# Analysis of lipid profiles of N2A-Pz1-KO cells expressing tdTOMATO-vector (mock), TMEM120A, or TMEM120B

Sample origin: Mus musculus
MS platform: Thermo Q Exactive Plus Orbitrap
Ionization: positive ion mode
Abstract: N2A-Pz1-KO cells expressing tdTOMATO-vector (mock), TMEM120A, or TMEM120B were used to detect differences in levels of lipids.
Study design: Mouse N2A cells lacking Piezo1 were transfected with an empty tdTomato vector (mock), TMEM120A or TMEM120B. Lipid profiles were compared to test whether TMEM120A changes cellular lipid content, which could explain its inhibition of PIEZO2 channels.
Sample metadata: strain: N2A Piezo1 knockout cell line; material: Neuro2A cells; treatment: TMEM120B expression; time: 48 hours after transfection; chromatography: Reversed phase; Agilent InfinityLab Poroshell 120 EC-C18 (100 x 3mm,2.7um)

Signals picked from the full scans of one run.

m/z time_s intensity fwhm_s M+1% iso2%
404.2060 397 6.6e6 12 25 3
387.1794 397 4.3e6 12 26 -
474.2842 397 2.0e6 12 30 5
432.2372 397 1.5e6 12 27 4
488.2998 397 8.6e5 12 30 5
409.1611 398 1.3e6 12 25 3
318.2805 421 1.5e6 12 18 1
332.1486 441 1.7e6 58 - -
337.1039 441 1.7e6 60 22 -
432.2374 441 9.5e5 12 27 4
315.1221 443 1.6e6 57 20 -
304.2993 446 1.5e6 12 23 3
387.1923 461 1.2e6 12 23 -
304.2840 467 9.1e5 19 19 -
316.3203 477 1.5e6 32 20 2
327.0773 477 1.5e6 13 20 2
454.8662 479 1.2e6 23 11 -
452.8691 483 1.5e6 23 - -
428.8905 484 1.5e6 23 - -
430.8874 485 2.9e6 22 10 79
447.9138 485 1.4e6 23 - -
434.8814 485 9.9e5 23 - -
449.9109 486 1.1e6 23 - -
360.1797 487 6.7e6 20 - -
365.1350 488 4.8e6 20 - -
344.1565 488 2.3e6 21 10 -
388.2109 488 1.5e6 21 27 5
332.3303 488 1.2e6 12 27 4
445.2768 489 1.1e6 20 17 3
343.1532 490 1.0e7 21 - -
430.2580 490 6.4e6 21 27 -
366.1384 490 1.1e6 20 12 -
444.2735 491 3.8e6 20 - -
361.1830 491 1.5e6 20 - -
372.3099 491 8.4e5 12 22 -
496.2660 492 8.4e5 19 25 4
352.3049 498 1.1e6 20 - -
308.2787 502 2.6e6 19 - -
500.3699 506 3.0e6 15 27 4
400.2529 506 1.5e6 13 10 -
621.3021 506 1.4e6 16 32 -
462.3414 507 1.7e7 17 26 4
744.4204 507 2.5e6 12 - -
314.3408 507 1.3e6 11 22 -
603.2915 507 9.7e5 11 32 9
406.2789 507 6.5e6 17 24 -
486.3543 507 2.9e6 14 - -
448.3259 508 2.6e7 18 25 4
399.2496 508 7.1e6 13 - -
361.2212 508 8.2e7 15 - -
378.2478 508 5.7e7 15 20 2
363.2269 508 1.7e6 14 - -
743.4170 509 6.1e6 12 - -
383.2028 510 2.4e7 16 21 -
362.2243 510 1.7e7 15 - -
434.3103 510 3.3e6 18 24 4
570.2814 510 8.8e5 16 - -
330.3358 511 1.3e6 12 26 -
301.1403 511 9.3e5 19 - -
366.2629 511 8.5e5 20 26 -
468.3075 514 1.3e7 11 25 3
490.2895 514 1.5e6 13 24 -
494.3233 527 2.3e7 22 26 4
516.3053 527 3.4e6 19 28 4
500.2761 528 4.8e6 18 28 5
528.2923 528 9.1e5 21 25 -
339.2887 530 1.1e6 19 24 -
476.2764 531 1.6e6 20 - -
599.3180 532 2.8e6 12 32 8
581.3075 532 2.3e6 13 - -
452.2763 534 1.7e7 21 24 3
546.3991 534 8.8e5 12 30 -
524.2974 534 3.7e6 19 26 4
474.2584 534 1.3e6 21 26 -
403.2318 537 3.1e6 12 22 3
490.3367 537 1.2e6 13 27 -
504.3520 537 8.5e5 11 30 6
482.3233 539 2.9e6 12 25 4
511.3022 540 1.1e6 13 30 5
400.3413 543 3.1e6 13 25 -
568.3386 545 2.0e6 20 39 -
520.3389 546 6.8e6 22 29 5
304.2475 547 6.1e6 13 18 1
544.3388 547 5.7e6 19 32 5
386.3983 547 2.5e6 11 26 -
542.3207 547 1.4e6 13 30 -
566.3206 547 1.2e6 13 27 -
342.3722 552 2.6e6 11 - -
548.2737 552 1.1e6 18 33 -
526.2918 553 1.3e7 18 31 5
508.3387 553 1.9e6 20 27 -
502.2918 554 4.3e7 19 28 4
478.2920 554 2.3e7 21 26 4
524.2739 554 3.4e6 19 28 -
426.3568 554 2.2e6 14 29 4
306.2631 555 9.7e5 13 - -
358.3671 555 2.4e6 13 25 -
468.3888 555 9.1e5 11 26 -
466.2921 559 1.4e6 21 - -
570.3542 561 2.0e6 12 37 -
614.4824 561 9.8e5 16 - -
424.3624 562 8.5e5 12 24 -
496.3391 564 8.5e7 13 28 4
518.3212 565 1.3e7 13 28 4
991.6702 565 8.5e5 5 51 -
583.3230 565 3.2e6 11 28 5
601.3336 566 3.6e6 11 30 6
1017.6860 566 1.4e6 6 60 20
475.2965 567 1.0e6 12 - -
546.3542 568 3.2e6 17 31 21
528.3072 568 1.2e7 20 29 5
307.2261 569 2.1e6 11 21 -
526.3126 570 4.4e6 11 30 -
430.3883 571 1.2e6 12 29 -
570.4564 571 9.7e5 17 - -
370.2005 572 6.8e6 12 25 3
454.2921 572 3.4e6 11 24 -
375.1558 572 1.7e6 10 25 -
353.1740 573 1.4e6 11 25 -
400.3777 573 1.2e6 12 27 -
504.3075 575 2.1e7 18 27 5
339.2887 575 1.5e6 13 23 -
551.3801 576 2.0e6 12 25 -
526.4301 576 9.6e5 17 - -
525.3627 576 8.3e5 22 - -
544.3363 576 2.1e7 22 28 -
529.3979 576 1.2e7 12 28 5
522.3547 577 1.2e8 22 29 5
1043.7016 577 2.0e6 7 58 19
482.4038 582 9.6e5 16 30 -
450.2759 582 8.2e5 12 - -
487.3511 584 1.5e6 11 23 4
1001.6548 584 9.4e5 15 60 -
480.3079 585 9.5e7 21 26 4
959.6077 585 1.9e6 8 52 17
315.1736 585 9.3e5 11 26 -
572.3699 588 1.3e6 18 34 -
650.4379 588 8.6e5 16 - -
438.3782 588 9.9e5 16 24 -
482.3592 590 3.1e7 10 27 4
504.3413 590 4.7e6 10 28 4
529.5293 590 1.0e6 11 38 9
428.3728 590 1.4e6 11 - -
510.3546 591 1.2e6 10 30 5
578.3782 591 1.3e6 9 29 6
556.3963 592 3.5e6 11 29 6
530.3231 595 6.4e6 19 30 -
309.2393 595 8.4e5 11 - -
440.3130 598 2.6e6 11 24 3
548.3702 599 2.3e6 22 - -
530.3571 601 1.1e6 12 32 6
508.3755 602 7.9e6 12 29 4
302.2449 602 1.1e6 11 20 -
506.3237 607 1.1e7 21 27 4
654.3310 611 5.8e6 11 37 7
637.3043 611 3.5e6 12 38 8
738.4247 611 2.1e6 12 41 11
724.4091 611 2.0e6 12 44 10
659.2862 611 1.4e6 10 37 8
682.3622 611 1.1e6 12 40 8
524.3706 618 3.0e7 12 30 5
546.3524 618 5.5e6 13 31 5
482.3235 625 7.0e6 11 27 4
504.3060 625 9.1e5 13 26 -
532.3389 626 1.8e6 20 32 5
696.4799 626 1.8e6 11 38 9
550.3859 627 9.9e6 13 31 6
572.3678 627 2.0e6 11 32 6
440.4092 632 1.2e6 12 - -
348.2740 633 1.0e6 11 20 -
508.3394 634 1.6e7 23 29 5
313.2731 634 1.2e6 12 20 -
353.2656 634 4.3e6 11 20 -
331.2837 634 3.4e6 11 22 2
348.3103 634 2.1e6 11 21 -
530.3211 634 2.0e6 24 27 -
304.2605 634 1.0e6 13 - -
722.4956 637 1.1e6 14 40 10
532.3730 643 1.3e6 11 30 5
510.3911 644 8.5e6 12 29 5
379.2812 647 2.3e6 11 22 3
357.2993 647 1.7e6 12 24 2
309.2418 647 2.3e6 10 24 2
374.3259 647 2.2e6 11 23 3
413.3229 649 1.4e7 11 25 3
408.3678 649 8.4e6 10 25 3
391.3411 649 6.8e6 10 24 3
436.3989 649 1.4e6 9 26 -
534.3547 651 2.3e6 21 29 5
368.4245 651 1.6e6 12 26 4
468.3443 651 2.1e6 11 27 4
473.4306 655 6.4e6 11 30 -
408.3081 655 4.5e6 12 24 -
487.4462 655 4.5e6 10 30 5
439.3386 660 2.7e6 13 27 4
434.3834 660 2.2e6 13 27 -
417.3568 660 9.7e5 12 - -
346.2735 661 3.1e6 11 23 -
351.2288 661 1.1e6 10 24 3
322.2735 662 1.9e6 10 - -
